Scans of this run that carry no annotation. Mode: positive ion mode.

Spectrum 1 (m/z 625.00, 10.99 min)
262.1597 [273]
399.3088 [346]
443.3346 [724]
485.1133 [999]
486.1140 [391]
487.1115 [256]
487.3604 [715]
531.3873 [553]
575.4132 [394]
619.4393 [278]

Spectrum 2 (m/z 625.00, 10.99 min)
201.0466 [384]
262.1602 [434]
279.0943 [373]
399.3078 [500]
443.3344 [999]
485.1130 [869]
487.3606 [999]
531.3871 [684]
575.4136 [546]
619.4402 [366]

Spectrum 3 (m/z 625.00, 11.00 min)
201.0464 [359]
262.1602 [434]
279.0937 [348]
399.3082 [505]
443.3347 [999]
485.1134 [466]
487.3610 [909]
531.3875 [658]
575.4131 [463]
619.4390 [362]

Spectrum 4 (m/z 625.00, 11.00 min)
98.9618 [356]
201.0473 [478]
262.1601 [413]
279.0936 [451]
399.3084 [556]
443.3340 [999]
487.3606 [873]
531.3870 [637]
575.4130 [501]
619.4388 [349]

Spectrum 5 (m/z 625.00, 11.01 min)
98.9618 [366]
201.0464 [425]
262.1592 [320]
279.0942 [513]
355.2827 [299]
399.3084 [557]
443.3347 [999]
487.3605 [822]
531.3874 [607]
575.4127 [463]

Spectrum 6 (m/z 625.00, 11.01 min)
98.9618 [367]
201.0469 [459]
279.0949 [512]
355.2818 [300]
399.3086 [542]
443.3349 [999]
487.3607 [823]
531.3879 [539]
575.4144 [422]
619.4415 [260]

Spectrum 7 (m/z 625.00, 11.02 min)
98.9617 [408]
201.0470 [582]
279.0942 [599]
355.2826 [423]
368.4264 [317]
399.3092 [602]
443.3347 [999]
487.3610 [797]
531.3871 [538]
575.4138 [379]

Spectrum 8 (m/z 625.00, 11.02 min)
98.9618 [404]
201.0472 [608]
279.0937 [615]
355.2810 [387]
385.1788 [303]
399.3085 [622]
443.3343 [999]
487.3611 [809]
531.3868 [490]
575.4133 [318]

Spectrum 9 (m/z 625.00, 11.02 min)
98.9615 [408]
201.0466 [487]
279.0941 [565]
355.2827 [435]
399.3078 [622]
427.2469 [326]
443.3342 [999]
487.3607 [757]
531.3876 [466]
575.4132 [327]

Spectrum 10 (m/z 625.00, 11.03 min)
98.9616 [428]
201.0467 [589]
279.0943 [614]
355.2819 [410]
399.3094 [626]
427.2461 [465]
443.3347 [999]
487.3612 [724]
531.3871 [421]
575.4137 [329]

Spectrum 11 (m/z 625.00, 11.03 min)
98.9620 [444]
100.0762 [367]
201.0465 [624]
279.0939 [678]
355.2824 [416]
399.3084 [684]
427.2456 [608]
443.3342 [999]
487.3610 [743]
531.3861 [452]

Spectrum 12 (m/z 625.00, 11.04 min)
98.9620 [455]
201.0468 [608]
279.0941 [585]
355.0703 [345]
355.2818 [346]
399.3078 [716]
427.2456 [665]
443.3348 [999]
487.3602 [662]
531.3867 [430]

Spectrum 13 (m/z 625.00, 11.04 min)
98.9621 [538]
201.0466 [571]
256.2638 [423]
266.9999 [388]
279.0944 [666]
399.3082 [876]
427.2455 [723]
443.3344 [999]
487.3612 [703]
531.3866 [422]

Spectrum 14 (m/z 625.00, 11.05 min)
98.9616 [379]
100.0763 [320]
201.0466 [567]
256.2638 [566]
279.0941 [579]
399.3084 [793]
427.2461 [542]
443.3351 [999]
487.3602 [622]
531.3868 [349]

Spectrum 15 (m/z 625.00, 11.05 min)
98.9621 [440]
201.0472 [532]
256.2639 [766]
279.0940 [533]
385.1791 [284]
399.3082 [769]
427.2459 [447]
443.3347 [999]
487.3609 [716]
531.3864 [378]

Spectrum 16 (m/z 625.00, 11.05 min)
98.9622 [381]
100.0760 [291]
201.0471 [536]
256.2640 [965]
279.0944 [594]
399.3079 [710]
427.2472 [315]
443.3342 [999]
487.3608 [692]
531.3868 [394]

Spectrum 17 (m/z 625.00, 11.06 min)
98.9615 [390]
100.0757 [277]
201.0471 [512]
256.2636 [989]
279.0940 [520]
399.3089 [621]
443.3340 [999]
487.3604 [659]
531.3871 [378]
575.4143 [280]

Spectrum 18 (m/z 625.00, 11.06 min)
98.9620 [359]
201.0470 [447]
256.2643 [886]
279.0938 [498]
385.1793 [239]
399.3086 [526]
443.3347 [999]
487.3613 [678]
531.3878 [399]
575.4147 [265]

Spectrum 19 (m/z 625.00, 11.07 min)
98.9617 [346]
100.0765 [310]
201.0462 [556]
256.2638 [782]
279.0943 [590]
399.3085 [514]
443.3339 [999]
487.3604 [732]
531.3867 [479]
575.4131 [324]

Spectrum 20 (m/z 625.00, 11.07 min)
98.9615 [389]
100.0765 [305]
201.0468 [479]
256.2645 [583]
279.0945 [528]
399.3086 [503]
443.3347 [999]
487.3609 [733]
531.3870 [515]
575.4126 [358]

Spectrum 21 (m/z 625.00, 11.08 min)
98.9619 [424]
201.0466 [609]
256.2637 [451]
279.0940 [649]
317.2121 [441]
399.3085 [514]
443.3343 [999]
487.3600 [728]
531.3864 [491]
575.4129 [379]

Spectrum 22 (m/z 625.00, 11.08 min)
98.9617 [543]
100.0758 [418]
201.0470 [681]
279.0948 [805]
317.2110 [717]
399.3080 [638]
443.3344 [999]
487.3614 [895]
531.3873 [625]
575.4117 [448]

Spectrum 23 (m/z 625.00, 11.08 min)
98.9615 [445]
100.0762 [425]
201.0468 [676]
279.0943 [726]
317.2124 [999]
399.3083 [570]
443.3343 [939]
487.3602 [723]
531.3871 [550]
575.4142 [393]

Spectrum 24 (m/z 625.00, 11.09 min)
69.0700 [999]
81.0700 [677]
83.0859 [863]
95.0861 [644]
97.1013 [661]
98.9616 [828]
100.0760 [822]
279.0944 [669]
317.2122 [999]
443.3347 [669]

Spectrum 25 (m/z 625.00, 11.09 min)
95.0863 [447]
98.9620 [425]
121.1021 [439]
135.1170 [461]
201.0475 [565]
279.0942 [556]
282.2799 [588]
317.2115 [999]
443.3344 [702]
487.3604 [530]

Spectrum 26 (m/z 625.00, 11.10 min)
95.0860 [627]
97.1016 [607]
100.0762 [545]
135.1171 [672]
201.0470 [597]
279.0941 [589]
282.2802 [821]
317.2115 [999]
443.3342 [780]
487.3607 [549]

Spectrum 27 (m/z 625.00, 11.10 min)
83.0859 [550]
95.0860 [694]
97.1015 [652]
121.1015 [627]
135.1171 [703]
247.2428 [598]
279.0942 [552]
282.2797 [999]
317.2117 [889]
443.3344 [702]

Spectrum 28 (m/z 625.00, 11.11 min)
95.0860 [681]
97.1016 [717]
100.0762 [589]
121.1015 [677]
135.1174 [784]
247.2426 [655]
279.0946 [697]
282.2803 [999]
317.2113 [682]
443.3335 [644]

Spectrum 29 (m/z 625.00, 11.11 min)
83.0860 [549]
95.0860 [685]
97.1015 [677]
100.0760 [567]
121.1014 [587]
135.1172 [675]
201.0465 [586]
279.0936 [651]
282.2797 [999]
443.3347 [719]

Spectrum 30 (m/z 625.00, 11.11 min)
95.0859 [740]
97.1015 [688]
100.0757 [654]
135.1173 [723]
201.0467 [842]
247.2428 [626]
279.0941 [830]
282.2798 [999]
443.3347 [882]
487.3596 [658]

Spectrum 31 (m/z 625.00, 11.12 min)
95.0860 [577]
97.1015 [534]
98.9619 [667]
100.0762 [654]
201.0468 [930]
279.0949 [999]
282.2804 [690]
355.2820 [548]
443.3347 [822]
487.3608 [659]

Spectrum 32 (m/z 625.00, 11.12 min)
95.0856 [450]
98.9618 [702]
100.0759 [611]
201.0471 [996]
279.0946 [999]
282.2798 [447]
355.2826 [619]
399.3080 [560]
443.3347 [868]
487.3625 [658]

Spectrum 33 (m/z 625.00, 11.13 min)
98.9622 [774]
100.0765 [679]
124.0877 [381]
201.0471 [906]
279.0946 [999]
355.2816 [645]
399.3081 [537]
443.3339 [970]
487.3608 [695]
531.3868 [479]

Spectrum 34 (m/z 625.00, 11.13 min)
98.9620 [708]
100.0760 [519]
201.0468 [959]
267.0002 [555]
279.0938 [999]
355.0702 [494]
355.2820 [539]
399.3091 [507]
443.3345 [936]
487.3600 [618]

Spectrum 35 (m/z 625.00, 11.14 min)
98.9618 [700]
100.0758 [533]
201.0469 [963]
266.9993 [955]
279.0947 [999]
355.0707 [880]
355.2806 [500]
399.3083 [521]
443.3350 [876]
487.3603 [631]

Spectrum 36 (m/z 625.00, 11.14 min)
98.9618 [502]
100.0760 [459]
201.0468 [767]
266.9991 [999]
279.0940 [794]
355.0705 [939]
355.2821 [342]
399.3083 [407]
443.3343 [629]
487.3603 [483]

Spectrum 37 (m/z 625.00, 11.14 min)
98.9617 [440]
100.0763 [311]
201.0462 [632]
266.9993 [999]
279.0937 [588]
355.0696 [975]
356.0715 [328]
399.3073 [328]
443.3340 [530]
487.3600 [392]

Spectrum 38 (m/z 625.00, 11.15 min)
98.9617 [393]
100.0763 [320]
201.0468 [501]
266.9992 [999]
279.0935 [527]
355.0698 [934]
356.0705 [299]
399.3082 [313]
443.3339 [455]
487.3597 [312]

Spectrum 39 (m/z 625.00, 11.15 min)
98.9620 [401]
100.0766 [273]
201.0465 [520]
266.9995 [999]
279.0940 [527]
355.0707 [937]
356.0715 [297]
399.3086 [287]
443.3348 [509]
487.3604 [327]

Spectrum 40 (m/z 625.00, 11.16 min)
98.9618 [512]
100.0762 [378]
201.0469 [667]
266.9995 [999]
279.0938 [659]
355.0701 [979]
376.3193 [371]
399.3073 [328]
443.3341 [559]
487.3610 [426]

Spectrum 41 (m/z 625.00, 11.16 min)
98.9617 [630]
100.0760 [506]
201.0468 [904]
266.9996 [999]
279.0934 [871]
355.0700 [885]
376.3185 [497]
399.3088 [478]
443.3343 [763]
487.3615 [531]

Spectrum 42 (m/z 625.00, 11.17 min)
98.9618 [684]
100.0759 [487]
201.0470 [999]
266.9994 [545]
279.0941 [962]
355.0705 [599]
376.3188 [366]
399.3083 [541]
443.3349 [818]
487.3619 [528]

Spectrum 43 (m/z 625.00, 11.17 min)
98.9621 [675]
100.0764 [574]
201.0475 [999]
279.0940 [997]
301.0768 [380]
355.0711 [314]
399.3086 [562]
443.3336 [786]
487.3604 [555]
531.3883 [328]

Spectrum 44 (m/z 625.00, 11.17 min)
98.9617 [683]
100.0761 [615]
124.0867 [338]
201.0473 [999]
262.1594 [293]
279.0939 [997]
399.3081 [483]
443.3347 [770]
487.3609 [500]
531.3887 [306]

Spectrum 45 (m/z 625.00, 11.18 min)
98.9621 [686]
100.0761 [569]
124.0879 [389]
201.0466 [999]
262.1594 [289]
279.0940 [994]
301.0761 [346]
399.3089 [557]
443.3348 [782]
487.3613 [532]

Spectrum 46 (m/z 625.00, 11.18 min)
98.9620 [722]
100.0758 [537]
124.0874 [367]
201.0471 [999]
262.1600 [335]
279.0944 [954]
399.3094 [508]
443.3343 [799]
487.3611 [519]
531.3897 [346]

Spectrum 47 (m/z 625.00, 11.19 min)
98.9618 [652]
100.0758 [504]
124.0879 [399]
201.0463 [945]
279.0943 [999]
301.0756 [343]
376.3195 [364]
399.3088 [441]
443.3345 [767]
487.3613 [502]

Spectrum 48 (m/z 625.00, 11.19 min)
98.9620 [654]
100.0760 [570]
124.0874 [397]
201.0470 [999]
270.2796 [396]
279.0939 [938]
376.3181 [570]
399.3096 [489]
443.3348 [740]
487.3613 [614]

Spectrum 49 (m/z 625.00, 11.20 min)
98.9619 [686]
100.0761 [500]
201.0466 [917]
270.2796 [444]
279.0940 [999]
301.0764 [352]
376.3182 [553]
399.3070 [450]
443.3347 [697]
487.3618 [509]

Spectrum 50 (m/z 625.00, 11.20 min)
98.9619 [731]
100.0764 [590]
124.0874 [379]
201.0467 [985]
270.2789 [572]
279.0945 [999]
376.3187 [710]
399.3099 [441]
443.3344 [788]
487.3607 [574]

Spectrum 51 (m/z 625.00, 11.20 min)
98.9621 [711]
100.0764 [574]
124.0876 [386]
201.0469 [874]
270.2800 [645]
279.0937 [999]
376.3196 [553]
399.3086 [453]
443.3350 [773]
487.3611 [533]

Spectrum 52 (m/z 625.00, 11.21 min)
98.9616 [700]
100.0759 [617]
201.0472 [999]
270.2786 [653]
279.0939 [997]
301.0753 [343]
376.3192 [441]
399.3076 [502]
443.3343 [796]
487.3616 [541]

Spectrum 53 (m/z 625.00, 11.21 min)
98.9616 [594]
100.0761 [523]
124.0871 [307]
201.0469 [889]
270.2791 [387]
279.0945 [999]
301.0756 [333]
399.3086 [416]
443.3353 [659]
487.3608 [456]

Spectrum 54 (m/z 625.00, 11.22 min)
98.9616 [601]
100.0761 [532]
124.0874 [344]
201.0464 [877]
270.2801 [327]
276.1750 [332]
279.0936 [999]
399.3076 [418]
443.3342 [649]
487.3613 [442]

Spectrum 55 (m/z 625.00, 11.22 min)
98.9621 [701]
100.0764 [570]
124.0871 [346]
201.0469 [900]
276.1760 [540]
279.0937 [999]
399.3084 [433]
443.3340 [705]
487.3614 [496]
531.3875 [327]

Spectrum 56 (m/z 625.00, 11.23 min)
98.9617 [672]
100.0757 [564]
124.0867 [378]
201.0467 [966]
276.1752 [690]
279.0936 [999]
301.0761 [355]
399.3082 [443]
443.3341 [726]
487.3606 [493]

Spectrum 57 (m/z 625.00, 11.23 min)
98.9612 [579]
100.0756 [550]
124.0876 [352]
201.0471 [999]
276.1756 [921]
279.0939 [981]
301.0755 [328]
399.3082 [393]
443.3345 [679]
487.3601 [364]

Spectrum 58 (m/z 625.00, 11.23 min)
98.9618 [597]
100.0762 [565]
124.0868 [333]
201.0468 [919]
276.1755 [999]
279.0948 [898]
399.3080 [398]
443.3341 [697]
487.3610 [504]
512.5044 [478]

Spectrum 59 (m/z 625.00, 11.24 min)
98.9615 [619]
100.0760 [603]
201.0467 [877]
276.1743 [966]
279.0935 [999]
301.0766 [354]
399.3076 [473]
443.3336 [661]
487.3605 [444]
512.5031 [844]

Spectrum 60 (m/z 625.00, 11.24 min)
98.9620 [653]
100.0761 [516]
124.0869 [333]
201.0466 [938]
276.1749 [995]
279.0939 [999]
399.3088 [421]
443.3342 [712]
487.3610 [430]
512.5042 [910]

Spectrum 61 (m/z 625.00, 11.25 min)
98.9615 [558]
100.0762 [576]
201.0468 [890]
276.1751 [869]
279.0939 [919]
301.0770 [380]
399.3083 [410]
443.3341 [648]
487.3599 [402]
512.5053 [999]

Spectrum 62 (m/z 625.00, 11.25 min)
98.9615 [575]
100.0763 [570]
124.0878 [369]
201.0469 [953]
276.1752 [783]
279.0939 [999]
399.3096 [391]
443.3340 [582]
487.3605 [452]
512.5051 [858]

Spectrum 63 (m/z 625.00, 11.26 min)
98.9614 [599]
100.0756 [537]
201.0471 [937]
270.2794 [477]
276.1754 [559]
279.0938 [999]
399.3079 [381]
443.3346 [651]
487.3613 [458]
512.5039 [653]

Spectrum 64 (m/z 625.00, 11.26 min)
98.9617 [701]
100.0758 [528]
124.0872 [406]
201.0468 [999]
270.2797 [686]
279.0935 [969]
399.3077 [400]
443.3338 [636]
487.3616 [467]
512.5041 [504]

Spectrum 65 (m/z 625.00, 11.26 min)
98.9616 [679]
100.0755 [538]
124.0869 [404]
201.0463 [999]
270.2796 [892]
279.0934 [917]
385.1792 [489]
399.3079 [449]
443.3341 [711]
487.3611 [468]

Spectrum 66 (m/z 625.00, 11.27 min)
98.9618 [650]
100.0760 [531]
124.0877 [376]
158.1544 [369]
201.0466 [925]
270.2802 [999]
279.0943 [977]
399.3079 [376]
443.3342 [599]
487.3607 [450]

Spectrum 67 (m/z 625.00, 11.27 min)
98.9615 [605]
100.0758 [490]
158.1542 [360]
201.0466 [959]
270.2800 [999]
279.0940 [980]
385.1787 [445]
399.3086 [395]
443.3342 [598]
487.3628 [480]

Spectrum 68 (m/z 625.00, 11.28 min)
98.9620 [557]
100.0758 [495]
201.0470 [843]
270.2795 [880]
279.0937 [999]
376.3184 [350]
385.1793 [437]
399.3081 [333]
443.3341 [570]
487.3618 [402]

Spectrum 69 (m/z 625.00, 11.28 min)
98.9616 [561]
100.0764 [521]
124.0876 [373]
201.0468 [882]
270.2797 [728]
279.0941 [999]
376.3197 [650]
385.1788 [377]
443.3336 [562]
487.3609 [381]

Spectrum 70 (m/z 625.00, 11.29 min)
98.9616 [510]
100.0766 [485]
201.0466 [878]
270.2796 [491]
279.0935 [825]
376.3187 [999]
385.1778 [314]
399.3079 [309]
443.3344 [529]
487.3631 [362]

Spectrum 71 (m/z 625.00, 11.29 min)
98.9616 [353]
100.0764 [329]
124.0872 [235]
201.0471 [580]
270.2801 [259]
279.0930 [559]
376.3189 [999]
385.1795 [235]
443.3344 [379]
487.3583 [230]

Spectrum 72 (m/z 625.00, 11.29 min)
98.9616 [306]
100.0764 [288]
124.0877 [187]
201.0472 [468]
279.0941 [468]
376.3189 [999]
377.3220 [201]
399.3089 [191]
443.3344 [306]
487.3594 [209]

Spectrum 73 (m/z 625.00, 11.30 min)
98.9618 [263]
100.0762 [248]
201.0474 [438]
279.0940 [469]
376.3185 [999]
377.3220 [235]
385.1786 [160]
399.3074 [165]
443.3343 [270]
487.3621 [220]

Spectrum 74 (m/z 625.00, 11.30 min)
98.9616 [273]
100.0759 [260]
124.0873 [165]
201.0465 [459]
279.0935 [449]
376.3188 [999]
377.3210 [174]
399.3085 [185]
443.3341 [247]
487.3615 [182]

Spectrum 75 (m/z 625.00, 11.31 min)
98.9615 [361]
100.0760 [319]
201.0466 [506]
279.0937 [563]
376.3184 [999]
377.3213 [231]
385.1787 [216]
399.3070 [224]
443.3354 [309]
487.3602 [255]

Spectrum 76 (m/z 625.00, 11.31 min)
98.9615 [482]
100.0759 [455]
124.0871 [315]
201.0466 [783]
279.0936 [836]
301.0760 [268]
376.3181 [999]
399.3078 [303]
443.3331 [455]
487.3608 [306]

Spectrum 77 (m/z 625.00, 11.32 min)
98.9612 [587]
100.0762 [603]
124.0875 [420]
201.0461 [944]
279.0941 [999]
376.3185 [797]
399.3073 [373]
427.2471 [348]
443.3341 [597]
487.3623 [441]

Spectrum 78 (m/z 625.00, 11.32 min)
98.9621 [637]
100.0758 [633]
201.0470 [993]
279.0934 [999]
301.0759 [411]
376.3186 [557]
399.3072 [395]
427.2456 [405]
443.3330 [609]
487.3605 [414]

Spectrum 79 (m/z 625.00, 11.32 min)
98.9620 [604]
100.0761 [568]
124.0869 [340]
201.0465 [999]
279.0938 [992]
301.0761 [381]
315.1962 [478]
399.3084 [347]
443.3348 [584]
487.3607 [404]

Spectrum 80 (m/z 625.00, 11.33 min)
98.9617 [628]
100.0756 [548]
124.0863 [355]
201.0464 [899]
279.0934 [999]
301.0760 [345]
315.1961 [933]
399.3083 [382]
443.3338 [565]
487.3605 [402]

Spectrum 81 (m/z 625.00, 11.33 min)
98.9616 [477]
100.0759 [387]
124.0875 [296]
201.0470 [725]
279.0939 [700]
315.1960 [999]
369.2981 [280]
376.3188 [342]
443.3340 [451]
487.3595 [310]

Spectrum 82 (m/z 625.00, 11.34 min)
98.9618 [383]
100.0759 [358]
124.0873 [252]
201.0465 [550]
279.0947 [602]
315.1951 [999]
369.2975 [351]
376.3186 [484]
443.3340 [308]
487.3598 [237]

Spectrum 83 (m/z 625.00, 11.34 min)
98.9615 [281]
100.0758 [306]
201.0468 [490]
279.0943 [485]
315.1950 [999]
316.2006 [219]
369.2969 [426]
376.3185 [593]
443.3335 [301]
487.3607 [214]

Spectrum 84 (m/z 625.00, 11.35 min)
98.9618 [300]
100.0755 [302]
124.0866 [198]
201.0465 [505]
279.0942 [514]
315.1953 [999]
369.2978 [630]
376.3185 [776]
413.3232 [288]
443.3332 [277]

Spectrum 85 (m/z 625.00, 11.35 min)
98.9617 [295]
100.0761 [289]
201.0466 [490]
279.0937 [504]
315.1956 [992]
369.2971 [808]
376.3191 [999]
413.3231 [487]
443.3347 [295]
457.3485 [238]

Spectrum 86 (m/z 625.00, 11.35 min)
98.9623 [314]
100.0763 [262]
201.0471 [477]
279.0946 [468]
315.1962 [765]
369.2975 [812]
376.3191 [999]
413.3246 [713]
443.3341 [291]
457.3507 [363]

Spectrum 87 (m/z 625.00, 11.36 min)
69.9938 [331]
98.9619 [598]
100.0759 [579]
201.0474 [428]
279.0944 [521]
315.1966 [528]
369.2985 [999]
376.3199 [945]
413.3247 [988]
457.3516 [562]

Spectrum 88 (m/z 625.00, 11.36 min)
201.0469 [385]
279.0936 [398]
315.1954 [273]
369.2972 [754]
376.3183 [525]
413.3239 [999]
414.3284 [241]
443.3339 [249]
457.3500 [698]
501.3757 [348]

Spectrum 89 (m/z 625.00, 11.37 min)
201.0468 [373]
279.0944 [358]
369.2976 [667]
376.3188 [294]
413.3235 [999]
414.3276 [248]
457.3499 [824]
501.3767 [442]
545.4023 [268]
589.4282 [217]

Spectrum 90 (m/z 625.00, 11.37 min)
201.0470 [301]
214.2172 [272]
279.0941 [331]
369.2978 [602]
413.3239 [999]
457.3500 [953]
458.3532 [244]
501.3757 [521]
545.4034 [321]
589.4280 [232]

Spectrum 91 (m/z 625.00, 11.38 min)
201.0468 [295]
214.2171 [323]
279.0940 [306]
369.2977 [483]
413.3239 [957]
457.3501 [999]
458.3538 [269]
501.3761 [548]
545.4018 [365]
589.4290 [250]

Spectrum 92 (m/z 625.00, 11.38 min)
201.0470 [276]
214.2164 [324]
279.0941 [277]
369.2973 [414]
413.3235 [889]
457.3503 [999]
458.3537 [249]
501.3758 [596]
545.4021 [328]
589.4299 [268]

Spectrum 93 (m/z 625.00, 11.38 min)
98.9614 [295]
100.0762 [314]
214.2174 [349]
279.0948 [302]
369.2991 [381]
413.3247 [791]
457.3517 [999]
458.3549 [260]
501.3779 [602]
545.4045 [331]

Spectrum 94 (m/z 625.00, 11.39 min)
201.0468 [267]
214.2169 [243]
279.0946 [292]
369.2977 [377]
413.3239 [777]
457.3499 [999]
458.3538 [255]
501.3759 [608]
545.4022 [356]
589.4279 [237]

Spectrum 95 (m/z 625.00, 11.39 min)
201.0465 [274]
214.2168 [186]
279.0939 [330]
369.2976 [381]
413.3236 [766]
457.3499 [999]
458.3542 [245]
501.3765 [659]
545.4017 [371]
589.4283 [234]

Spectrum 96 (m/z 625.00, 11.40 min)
100.0758 [166]
201.0467 [309]
279.0945 [350]
369.2981 [411]
413.3239 [748]
457.3501 [999]
458.3537 [229]
501.3766 [642]
545.4019 [355]
589.4291 [232]

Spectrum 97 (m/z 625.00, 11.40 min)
100.0763 [190]
201.0464 [288]
279.0939 [312]
369.2973 [416]
413.3240 [733]
457.3498 [999]
458.3539 [254]
501.3768 [604]
545.4038 [339]
589.4283 [217]

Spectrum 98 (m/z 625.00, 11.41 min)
98.9614 [181]
201.0474 [353]
279.0942 [339]
369.2983 [532]
413.3237 [756]
457.3505 [999]
458.3556 [259]
501.3770 [614]
545.4033 [358]
589.4290 [231]

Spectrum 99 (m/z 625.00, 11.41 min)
98.9619 [195]
201.0466 [367]
279.0939 [376]
369.2976 [600]
413.3233 [842]
457.3498 [999]
458.3537 [248]
501.3764 [617]
545.4026 [357]
589.4283 [223]

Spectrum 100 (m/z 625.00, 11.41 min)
201.0465 [320]
279.0945 [367]
369.2974 [635]
413.3236 [907]
414.3277 [219]
457.3502 [999]
458.3530 [248]
501.3760 [638]
545.4021 [361]
589.4283 [239]

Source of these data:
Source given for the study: cover crops
This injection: setting: hydroponic; method: UPLC T3 column, positive mode, Q-TOF DIA; material: root exudate
Project: CoverCrop RootExudates LCMS/MS DIA
